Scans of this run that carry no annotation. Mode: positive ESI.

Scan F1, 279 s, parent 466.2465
strong (>30%): 181.138 225.165
medium (5-30%): 84.087 86.103 105.077 109.107 110.075 112.082 119.091 120.088 124.118 126.028 131.076 135.123 136.068 145.106 147.121 156.083 157.106 159.121 160.084 161.139 169.139 172.123 173.136 187.153 209.138 226.170 253.160 271.211 273.167 279.177 293.219 320.086 345.149 464.280

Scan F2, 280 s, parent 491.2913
strong (>30%): 419.265 491.286
medium (5-30%): 420.270
weak (<5%): 107.090 109.108 119.092 121.107 131.092 133.105 135.089 135.123 145.106 147.122 159.121 189.133 209.138 213.167 229.161 233.171 245.126 276.056 287.168 351.189 361.230 369.202 421.263 489.319

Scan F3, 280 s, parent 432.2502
strong (>30%): 228.052 229.060
medium (5-30%): 100.027 109.107 121.106 125.102 133.106 137.064 146.032 147.123 159.122 160.048 162.117 165.097 230.065 240.108 291.202 293.217 368.231 412.219 414.235 432.245
weak (<5%): 124.044 145.107 151.116 161.139 199.153 213.170 232.104 258.119 276.131 304.123 314.148 397.313 415.321 417.093

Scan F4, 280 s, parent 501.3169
strong (>30%): 126.028 159.122 199.155 208.069 209.136 211.153 217.174 227.146 245.170 273.162 337.255 462.272 463.272 464.282 498.322 499.319
medium (5-30%): 105.077 116.076 119.091 133.106 134.102 145.107 147.121 156.082 161.137 162.117 171.122 185.137 187.153 213.169 215.184 229.160 246.174 319.242 338.260 339.269

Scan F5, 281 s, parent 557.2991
strong (>30%): 148.010 373.203 432.278 498.215 554.248
medium (5-30%): 85.035 116.077 119.092 126.027 133.093 133.106 137.065 143.092 144.108 145.107 149.103 157.106 161.102 169.106 187.116 192.107 250.149 253.162 267.174 271.172 288.198 305.191 372.219 374.206 396.186 428.212 431.297 433.281 499.222 536.237 555.254

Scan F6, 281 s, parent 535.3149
strong (>30%): 126.028 249.189 410.294 535.308
medium (5-30%): 85.035 121.107 133.107 135.122 137.102 144.108 147.122 213.169 231.179 250.192 351.220 374.203 409.309 411.297
weak (<5%): 95.092 107.091 119.091 131.092 148.009 149.102 151.117 153.097 162.118 165.133 203.184 221.194 248.206 333.209 356.194 375.206 412.300 462.271

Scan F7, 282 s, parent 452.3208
strong (>30%): 110.077 156.082 452.315
medium (5-30%): 133.106 147.121 159.122 213.169 261.191 355.267 406.310 407.311 408.326
weak (<5%): 93.076 95.091 107.092 121.107 135.122 145.107 157.087 157.108 161.138 171.122 185.137 199.155 201.169 211.155 225.168 247.174 253.202 271.210 311.133 330.139 349.176 356.269 373.278 397.311

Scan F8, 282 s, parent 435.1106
strong (>30%): 228.052 229.059
medium (5-30%): 109.108 124.047 170.105 216.110 230.062 417.094
weak (<5%): 85.034 93.075 95.093 107.092 120.087 137.064 145.105 146.033 147.121 161.138 162.117 163.119 164.077 171.122 187.152 188.043 213.169 217.115 231.054 240.110 253.197 271.211 293.214 304.127 389.097 414.236 417.337 432.299

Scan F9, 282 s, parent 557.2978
strong (>30%): 148.009 192.107 498.220 554.248
medium (5-30%): 85.035 116.075 120.086 126.027 137.066 144.108 249.164 267.174 288.198 289.203 301.112 305.189 333.184 372.218 373.204 374.208 396.185 428.215 432.274 499.215 536.234 555.252
weak (<5%): 119.091 131.091 149.010 150.005 150.064 229.161 250.150 293.152 431.298 500.222

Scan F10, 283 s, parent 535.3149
strong (>30%): 410.294 535.309
medium (5-30%): 85.035 121.106 126.027 144.108 231.178 249.189 409.309 411.297 463.289
weak (<5%): 93.076 95.093 107.091 109.106 125.101 131.091 133.106 135.123 137.102 147.122 149.102 151.118 159.123 162.118 203.185 213.169 221.194 250.194 333.210 351.220 356.192 374.203 412.299 464.296 533.297

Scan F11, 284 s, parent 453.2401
strong (>30%): 107.091 110.077 121.106 133.108 145.107 147.122 156.082 159.123 161.139 213.169 261.192 311.134 330.137 355.267 369.197
medium (5-30%): 93.074 95.091 109.107 119.091 135.121 148.122 171.122 173.137 175.152 185.138 187.154 199.154 211.152 221.156 247.175 349.173 351.189 356.271 397.313 406.306 453.236

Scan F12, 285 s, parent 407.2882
strong (>30%): 145.106 147.123 157.106 197.137 199.152 213.169 227.148 245.159 325.256 335.240 353.251 371.262
medium (5-30%): 107.091 119.091 121.106 131.091 133.107 143.092 159.121 161.139 171.121 173.138 183.123 185.138 187.152 201.168 209.137 211.152 223.152 231.180 259.175 307.245 313.221 326.260 343.267 354.255

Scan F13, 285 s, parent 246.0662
strong (>30%): 158.065 169.057 202.038 203.044 204.053 228.052
medium (5-30%): 115.060 128.069 130.033 130.071 143.076 154.069 156.087 159.031 159.069 160.081 167.078 170.062 171.074 172.079 174.042 175.050 182.057 183.074 184.024 184.082 185.035 187.028 194.066 195.073 200.058 201.029 215.044 216.054 217.055 246.063

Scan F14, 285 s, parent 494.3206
strong (>30%): 245.159 258.191 287.168 304.194 312.201 491.286
medium (5-30%): 107.093 109.107 134.066 136.081 151.117 155.111 157.072 159.088 161.066 165.059 174.096 182.086 192.107 203.075 241.163 246.163 259.196 277.220 288.171 305.192 313.190 330.212 376.213 394.277 395.265 412.288 419.263 430.296 491.331 492.289

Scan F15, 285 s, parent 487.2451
strong (>30%): 353.251 371.262 372.264
medium (5-30%): 133.105 145.106 147.122 154.092 159.122 182.087 249.165 263.206 295.170 335.243 354.253 359.163 419.261
weak (<5%): 107.090 109.107 135.121 157.108 171.121 180.108 194.086 199.151 213.170 215.144 227.147 229.163 245.157 253.199 259.174 267.175 336.243 373.270 484.323 485.285

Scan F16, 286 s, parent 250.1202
strong (>30%): 134.051 182.055
medium (5-30%): 165.029 183.056 194.055
weak (<5%): 107.041 109.057 135.054 140.032 150.005 152.062 167.031 184.052 250.118

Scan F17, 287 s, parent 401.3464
strong (>30%): 348.294 366.304 383.331 384.323 401.341
medium (5-30%): 72.087 81.077 95.092 107.092 109.106 119.090 121.107 133.107 135.121 161.138 173.123 175.155 226.184 242.180 249.228 259.207 267.236 331.213 349.292 365.320 367.307 381.311 385.321
weak (<5%): 93.076 123.124 147.087 147.124 225.170 241.196 286.206 399.267

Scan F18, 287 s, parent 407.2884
strong (>30%): 147.121 157.106 159.122 353.251 371.262
medium (5-30%): 93.076 95.090 105.076 107.092 109.070 109.107 119.090 121.106 143.092 145.107 161.138 163.116 171.122 173.138 175.117 175.152 197.137 199.152 209.137 213.167 227.146 253.199 277.114 307.247 325.257 335.243 341.252 351.235 354.254 369.241 372.266

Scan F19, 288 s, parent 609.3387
strong (>30%): 180.107 303.174
medium (5-30%): 124.082 181.111 182.086 304.178 484.247
weak (<5%): 164.075 287.143 317.155 361.178 482.231 485.249 569.247

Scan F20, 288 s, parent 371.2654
strong (>30%): 355.266
medium (5-30%): 93.077 95.092 105.075 107.091 119.091 121.107 131.091 133.107 135.123 145.106 147.123 157.106 159.123 161.138 171.122 173.138 185.138 187.154 199.153 211.152 213.169 215.184 227.184 239.182 241.198 245.159 247.174 254.208 255.215 261.189 273.191 313.222 337.256 356.269 371.260

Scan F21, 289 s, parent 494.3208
strong (>30%): 245.158 287.168 312.200 313.187 330.210 331.087 367.131 368.141 376.213
medium (5-30%): 107.091 109.106 121.108 133.109 134.065 135.123 136.081 147.122 151.118 157.070 159.087 159.122 161.064 161.138 165.059 174.097 182.087 258.191 295.172 331.209 341.179 369.146 394.275 395.263 397.275 412.291 491.284

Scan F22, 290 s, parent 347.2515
strong (>30%): 95.092 147.123 275.205 293.215
medium (5-30%): 79.060 81.077 91.061 93.076 105.075 107.091 109.106 119.092 121.107 125.102 131.092 133.106 135.086 135.123 137.101 139.115 145.107 149.101 149.136 157.105 159.122 161.138 163.118 167.112 173.135 177.135 216.052 239.184 247.210 257.196 265.222 294.218

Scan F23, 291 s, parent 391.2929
strong (>30%): 145.107 147.122 159.121 353.251 355.266
medium (5-30%): 93.076 95.092 105.076 107.092 109.106 119.092 121.107 131.092 133.106 135.123 143.090 157.106 161.138 171.122 173.138 175.154 185.138 187.153 197.138 199.153 211.154 213.168 245.157 247.173 259.174 261.190 309.259 335.238 337.256 356.272 371.262

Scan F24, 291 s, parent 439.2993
strong (>30%): 85.035 123.050 131.076 277.184
medium (5-30%): 103.081 137.065 144.107 149.065 163.080 177.095 231.119 249.190 278.187 301.183 311.142 379.213 382.322 400.331 419.245 437.255
weak (<5%): 86.040 107.089 117.097 121.107 124.053 132.080 135.124 145.107 146.110 151.081 159.122 254.205 282.233 312.145 315.160 380.217

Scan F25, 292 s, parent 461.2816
strong (>30%): 389.254 461.275
medium (5-30%): 390.258
weak (<5%): 391.261

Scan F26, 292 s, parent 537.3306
strong (>30%): 126.027 412.309 537.323
medium (5-30%): 85.035 144.107 223.211 251.181 283.170 287.226 325.241 353.233 358.210 376.219 400.333 411.326 413.311
weak (<5%): 95.090 121.107 125.102 132.106 135.122 138.096 145.105 153.134 159.122 162.120 205.201 251.203 268.231 269.215 288.227 359.212 371.247 382.322 414.316 535.313

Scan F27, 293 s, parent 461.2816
strong (>30%): 389.254 461.275
medium (5-30%): 390.257
weak (<5%): 391.259

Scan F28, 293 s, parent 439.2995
strong (>30%): 131.076 137.065
medium (5-30%): 85.034 103.081 117.097 123.050 132.079 144.051 151.082 250.148 277.184 282.233 308.071 351.091 382.322 422.158 439.294
weak (<5%): 85.073 109.107 121.107 133.108 145.107 147.122 157.105 159.123 163.044 179.076 211.153 249.191 253.199 254.200 267.177 311.144 325.112 400.334 419.249

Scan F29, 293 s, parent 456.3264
strong (>30%): 131.076 389.255
medium (5-30%): 103.082 454.326
weak (<5%): 110.077 132.079 156.083 331.216 351.189 369.196

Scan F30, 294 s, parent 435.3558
strong (>30%): 85.035 103.083 131.076 146.033 147.122 253.198 281.231 381.320 399.329
medium (5-30%): 109.108 123.051 128.113 133.106 135.123 145.106 149.137 157.105 159.122 161.138 173.137 187.153 199.154 211.152 213.168 215.185 227.184 241.197 254.203 255.213 271.209 277.186 311.143 363.308 382.324 432.334 433.340

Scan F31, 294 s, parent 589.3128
strong (>30%): 464.221 465.227 466.235 589.304
medium (5-30%): 299.143 333.188 343.169 346.196 348.211 349.214 392.201 405.208 406.215 407.219 421.239 422.243 447.218 467.238
weak (<5%): 300.146 301.159 347.199 393.205 448.222

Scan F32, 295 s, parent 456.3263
strong (>30%): 131.076 389.254
medium (5-30%): 103.082 309.089
weak (<5%): 95.093 109.106 110.079 132.081 133.108 145.107 159.124 161.137 175.122 189.119 327.102 331.213 351.187 368.198 369.196 440.188 453.329 454.323

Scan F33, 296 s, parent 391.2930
strong (>30%): 107.091 119.092 133.106 145.107 147.122 159.122 161.138 207.142 213.168 247.175 261.189 355.267 373.277
medium (5-30%): 93.076 105.076 109.107 121.107 131.091 135.122 157.107 171.121 173.138 175.154 185.137 187.154 189.132 193.128 199.154 211.153 225.167 231.179 245.159 259.173 337.254 353.251 356.271

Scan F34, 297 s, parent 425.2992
strong (>30%): 353.251 371.261
medium (5-30%): 145.106 157.107 159.122 197.138 211.154 225.170 245.158 252.190 253.199 259.172 271.173 299.204 335.240 354.255 355.265 372.265
weak (<5%): 95.092 107.091 135.123 147.123 169.106 171.121 173.139 183.122 185.138 199.153 213.170 227.149 243.143 253.162 300.209 311.206 317.229 373.277

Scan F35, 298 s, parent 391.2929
strong (>30%): 105.075 107.092 119.091 133.107 145.108 147.122 159.122 161.138 185.137 207.143 211.152 213.170 247.173 261.189 353.251 355.266
medium (5-30%): 121.107 131.091 135.123 143.090 149.138 157.106 169.106 171.123 173.137 197.138 199.152 225.169 227.149 229.163 231.180 245.158 335.242 356.271 371.260 373.277

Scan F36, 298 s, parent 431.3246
strong (>30%): 146.032 413.309 414.314
medium (5-30%): 81.077 95.092 100.027 105.075 107.092 109.106 119.092 121.107 131.090 133.107 135.122 145.107 147.122 149.137 157.106 159.123 161.137 171.121 173.137 185.135 187.154 199.154 201.169 213.169 215.182 227.183 241.199 253.198 255.214 285.188 381.318 399.327 429.264

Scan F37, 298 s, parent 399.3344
strong (>30%): 145.106 213.170 381.318
medium (5-30%): 105.076 107.091 109.107 119.092 121.107 131.091 133.107 135.122 143.089 147.122 149.139 157.106 159.121 161.136 171.121 173.138 183.120 187.153 199.153 200.132 211.154 215.182 225.171 227.185 241.200 253.200 254.205 255.215 273.225 363.307 382.320 383.332 399.329

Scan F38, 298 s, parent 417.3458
strong (>30%): 107.092 145.107 147.121 159.122 173.137 213.168 255.214 381.319 399.329
medium (5-30%): 93.077 105.075 109.107 119.092 124.045 131.091 132.017 133.108 135.122 149.138 157.106 161.136 171.122 175.153 185.136 187.150 197.138 199.154 201.169 211.152 227.183 241.198 253.199 302.147 363.311 382.323 400.331

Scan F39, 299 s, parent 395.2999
strong (>30%): 147.086 151.081 161.101 163.081 175.081 175.117 227.185 245.194 255.178 273.189 330.247 359.273 360.260 377.284
medium (5-30%): 70.072 81.076 109.107 119.091 123.123 129.076 131.090 133.106 135.086 143.092 149.102 157.107 165.096 171.122 180.109 185.102 189.096 189.132 199.115 203.112 331.251 378.286

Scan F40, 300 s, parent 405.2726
strong (>30%): 147.121 159.123 333.224 351.234 353.250 369.247 370.248 387.257
medium (5-30%): 93.076 97.071 119.092 121.107 133.107 135.121 143.091 145.107 157.108 171.123 175.116 185.137 199.153 209.139 211.154 223.151 227.145 237.168 241.164 245.156 253.164 268.187 323.244 335.242 354.251 368.318 371.260 385.345

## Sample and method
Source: Mus musculus
Mass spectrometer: impact
Sample: material: feces; health: Chagas disease (infected); method: LC-MS C18 positive ESI, maXis Impact; infection phase: pre; latitude and longitude as deposited: 32.84 N, 117.26 W; treatment: Trypanosoma cruzi infection (CL+Luc); time: day 0 post-infection; extract: 50% methanol
Keywords: Chagas, fecal, Trypanosoma cruzi
MassIVE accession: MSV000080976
